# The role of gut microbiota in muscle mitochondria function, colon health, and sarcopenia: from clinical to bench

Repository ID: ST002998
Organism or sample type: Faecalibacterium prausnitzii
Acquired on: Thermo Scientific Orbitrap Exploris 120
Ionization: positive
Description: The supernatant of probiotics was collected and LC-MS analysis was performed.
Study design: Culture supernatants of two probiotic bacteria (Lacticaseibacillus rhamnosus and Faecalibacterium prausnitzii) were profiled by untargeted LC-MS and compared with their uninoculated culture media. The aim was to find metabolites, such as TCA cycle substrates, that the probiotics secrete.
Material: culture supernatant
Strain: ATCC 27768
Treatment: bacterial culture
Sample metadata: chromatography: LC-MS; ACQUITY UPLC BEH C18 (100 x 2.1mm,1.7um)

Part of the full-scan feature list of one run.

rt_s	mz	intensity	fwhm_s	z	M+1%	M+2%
190	189.1	2.6e5	6	-	-	-
190	145.1	2.5e5	6	-	-	-
191	524.3	3.3e6	4	-	-	-
191	673.3	3.2e6	3	-	-	-
191	428.2	2.9e6	3	1	18	-
191	750.3	2.6e6	3	-	-	-
191	357.2	2.6e6	4	-	-	-
191	387.3	1.3e6	2	-	-	-
191	198.1	1.2e6	3	-	-	-
191	641.3	1.2e6	5	-	-	-
191	183.1	1.1e6	3	-	-	-
191	380.2	1.1e6	3	-	-	-
191	562.3	1.1e6	8	-	-	-
191	395.2	1.1e6	3	1	18	-
191	839.4	1.0e6	7	1	31	-
191	555.3	9.7e5	2	-	-	-
191	381.2	8.8e5	13	1	18	-
191	647.4	7.3e5	3	1	26	-
191	328.2	6.9e5	3	-	-	-
191	351.2	5.9e5	7	-	-	-
191	685.3	5.8e5	3	-	-	-
191	296.1	5.1e5	3	-	-	-
191	418.1	4.2e5	3	1	40	-
191	366.2	3.9e5	5	-	-	-
191	939.5	3.6e5	3	1	59	-
191	746.4	3.3e5	5	-	-	-
191	383.1	3.3e5	3	-	-	-
191	421.2	3.1e5	6	-	-	-
191	777.4	2.8e5	3	-	-	-
191	533.3	2.8e5	3	-	-	-
191	871.4	2.3e5	5	-	-	-
191	389.1	2.2e5	5	-	-	-
192	789.3	2.9e6	5	1	45	19
192	1079.6	2.7e6	5	1	62	24
192	1117.6	2.6e6	5	1	54	-
192	74.9	2.5e6	3	-	-	-
192	341.1	2.0e6	3	-	-	-
192	79.1	2.0e6	3	-	-	-
192	355.1	1.1e6	7	-	-	-
192	317.2	1.1e6	7	-	-	-
192	696.3	1.0e6	3	1	37	-
192	619.8	9.1e5	4	-	-	-
192	75.0	8.7e5	3	-	-	-
192	422.2	8.5e5	5	-	-	-
192	978.6	7.2e5	3	1	47	-
192	79.3	7.1e5	3	-	-	-
192	772.4	6.4e5	3	1	44	-
192	620.3	6.3e5	4	-	-	-
192	83.5	6.3e5	5	-	-	-
192	125.0	5.6e5	3	-	-	-
192	667.4	5.3e5	4	1	27	-
192	663.4	5.0e5	3	-	-	-
192	1016.5	4.8e5	3	-	-	-
192	810.4	4.7e5	4	1	45	-
192	326.2	4.6e5	3	-	-	-
192	701.3	4.5e5	3	-	-	-
192	600.8	4.5e5	4	-	-	-
192	458.2	4.1e5	3	-	-	-
192	562.8	4.1e5	3	-	-	-
192	601.2	3.4e5	6	1	55	-
192	125.1	3.4e5	2	-	-	-
192	337.7	3.2e5	3	-	-	-
192	83.6	2.6e5	5	-	-	-
192	596.3	2.6e5	5	-	-	-
192	540.2	2.6e5	3	-	-	-
192	100.1	2.5e5	10	-	-	-
192	496.2	2.3e5	3	-	-	-
192	230.1	2.7e6	3	1	11	-
192	184.1	1.2e6	3	1	22	-
192	284.1	4.0e5	3	-	-	-
193	161.1	3.0e6	3	-	-	-
193	504.2	2.4e6	3	1	26	-
193	373.2	2.0e6	5	-	-	-
193	374.2	1.6e6	5	1	18	-
193	371.2	8.2e5	5	1	26	-
193	411.2	7.6e5	6	-	-	-
193	203.1	7.3e5	5	-	-	-
193	302.2	5.7e5	5	-	-	-
193	542.2	5.6e5	3	1	39	-
193	356.2	5.3e5	10	-	-	-
193	394.2	5.2e5	5	-	-	-
193	399.2	4.4e5	4	-	-	-
193	642.3	4.2e5	5	-	-	-
193	732.4	4.2e5	2	1	41	-
193	268.1	3.7e5	3	-	-	-
193	451.2	2.7e5	4	-	-	-
193	827.4	2.4e5	3	-	-	-
194	616.2	2.7e6	3	1	28	13
194	578.3	1.9e6	3	1	32	-
194	613.2	1.3e6	3	-	-	-
194	471.2	6.9e5	3	-	-	-
194	711.4	6.6e5	4	-	-	-
194	305.1	6.6e5	3	-	-	-
194	300.2	5.7e5	3	-	-	-
194	461.3	5.5e5	3	1	28	-
194	452.2	5.4e5	7	-	-	-
194	711.9	5.2e5	3	-	-	-
194	814.4	4.4e5	7	-	-	-
194	425.2	2.3e5	5	-	-	-
194	511.8	2.2e5	3	-	-	-
194	173.1	2.5e6	3	-	-	-
194	277.1	2.5e6	3	-	-	-
194	593.2	2.4e6	5	1	29	12
194	430.2	2.1e6	3	1	29	7
194	300.1	1.1e6	3	-	-	-
194	470.2	1.0e6	4	-	-	-
194	315.0	8.4e5	3	-	-	-
194	120.1	6.6e5	9	-	-	-
194	468.2	6.5e5	4	1	37	-
194	104.1	4.4e5	4	-	-	-
194	537.2	2.8e5	4	-	-	-
194	167.1	2.3e5	18	-	-	-
194	188.2	2.2e5	8	-	-	-
195	262.1	2.2e6	3	-	-	-
195	131.1	2.0e6	3	-	-	-
195	336.2	1.5e6	4	1	29	-
195	433.2	1.1e6	4	-	-	-
195	344.0	8.3e5	3	-	-	-
195	197.1	8.2e5	3	-	-	-
195	148.1	8.0e5	3	-	-	-
195	225.1	7.9e5	3	-	-	-
195	679.9	7.6e5	4	1	43	-
195	112.0	7.3e5	4	-	-	-
195	384.0	6.5e5	4	-	-	-
195	680.4	5.9e5	4	-	-	-
195	157.1	5.7e5	2	-	-	-
195	522.1	5.5e5	5	-	-	-
195	902.5	5.0e5	3	-	-	-
195	160.1	4.6e5	5	-	-	-
195	728.4	2.4e5	9	1	44	-
195	926.5	2.3e5	4	-	-	-
196	84.4	3.4e6	4	-	-	-
196	88.6	2.4e6	3	-	-	-
196	850.4	1.6e6	3	1	42	-
196	812.4	1.5e6	3	1	50	-
196	1023.1	8.6e5	2	-	-	-
196	1011.6	8.5e5	3	-	-	-
196	263.1	8.0e5	3	-	-	-
196	843.5	7.6e5	4	-	-	-
196	808.4	7.0e5	5	1	43	-
196	660.9	6.8e5	5	-	-	-
196	499.3	6.3e5	4	-	-	-
196	453.2	5.8e5	11	-	-	-
196	1022.6	5.1e5	5	1	81	-
196	392.2	4.9e5	3	-	-	-
196	690.4	4.4e5	9	-	-	-
196	501.8	4.4e5	3	-	-	-
196	819.0	3.8e5	3	-	-	-
196	689.3	2.9e5	3	-	-	-
196	1106.6	2.8e5	4	-	-	-
196	580.2	2.7e5	5	-	-	-
196	506.3	2.6e5	7	-	-	-
196	424.2	2.6e5	6	-	-	-
196	616.3	2.4e5	5	-	-	-
197	472.2	3.5e6	3	1	27	11
197	528.3	3.0e6	3	-	-	-
197	620.3	2.3e6	3	1	36	-
197	983.6	2.3e6	3	-	-	-
197	272.2	1.8e6	5	-	-	-
197	510.2	1.6e6	3	1	15	-
197	408.2	1.6e6	9	-	-	-
197	366.2	1.5e6	6	-	-	-
197	859.3	1.2e6	3	1	50	-
197	745.4	9.7e5	3	1	41	-
197	658.3	8.9e5	4	-	-	-
197	738.4	8.8e5	7	1	40	-
197	646.3	8.7e5	7	1	52	-
197	1047.5	8.1e5	3	-	-	-
197	852.4	7.9e5	3	1	26	-
197	498.3	7.4e5	3	-	-	-
197	257.2	7.0e5	6	-	-	-
197	114.0	6.8e5	3	-	-	-
197	414.2	6.7e5	12	1	20	-
197	169.2	6.7e5	3	-	-	-
197	724.4	6.6e5	2	1	33	-
197	485.2	6.6e5	4	-	-	-
197	600.3	5.7e5	3	-	-	-
197	276.1	5.3e5	7	-	-	-
197	248.1	5.2e5	7	-	-	-
197	274.1	5.1e5	5	-	-	-
197	423.2	5.1e5	9	-	-	-
197	661.4	4.8e5	5	-	-	-
197	242.1	4.7e5	3	-	-	-
197	513.2	4.6e5	7	-	-	-
197	669.4	4.6e5	4	1	68	-
197	623.3	4.3e5	5	-	-	-
197	403.2	4.1e5	7	-	-	-
197	310.1	4.1e5	7	-	-	-
197	413.2	4.0e5	7	-	-	-
197	577.4	3.9e5	5	-	-	-
197	634.3	3.6e5	5	-	-	-
197	607.3	3.5e5	4	-	-	-
197	376.2	3.3e5	9	-	-	-
197	883.5	3.2e5	7	1	53	-
197	199.1	3.0e5	10	-	-	-
197	666.3	3.0e5	5	-	-	-
197	823.4	2.8e5	3	-	-	-
197	669.9	2.7e5	4	-	-	-
197	178.1	2.4e5	5	-	-	-
198	686.4	3.5e6	4	1	42	10
